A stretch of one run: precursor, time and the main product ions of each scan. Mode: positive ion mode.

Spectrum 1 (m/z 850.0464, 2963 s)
-----
• 808.9820 100
• 807.9864 94
• 723.4728 47
• 809.0933 42
• 675.9557 35
• 810.0042 32
• 814.9125 32
• 824.6651 28
• 702.6641 27
• 776.6760 27
-----

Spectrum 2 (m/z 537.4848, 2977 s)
-----
• 498.4809 100
• 507.5011 90
• 448.8518 66
• 463.8203 51
• 368.9212 49
• 341.8430 47
• 459.3432 47
• 519.0037 47
• 427.3444 42
• 482.7450 41
-----

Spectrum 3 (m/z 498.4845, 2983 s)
-----
• 389.1549 100
• 449.1766 62
• 464.8189 56
• 406.8143 44
• 441.8444 44
• 472.1959 44
• 394.4684 43
• 403.9197 41
• 480.4762 41
• 465.8226 40
-----

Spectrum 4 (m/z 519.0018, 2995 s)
-----
• 507.5036 100
• 480.4842 78
• 442.4966 73
• 498.4803 51
• 489.4660 46
• 471.1982 41
• 390.3482 40
• 472.2866 39
• 398.8346 37
• 498.5215 34
-----

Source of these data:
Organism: Mus musculus
MS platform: maXis
Run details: material: serum
Title: Autism MIA mouse model 20140808
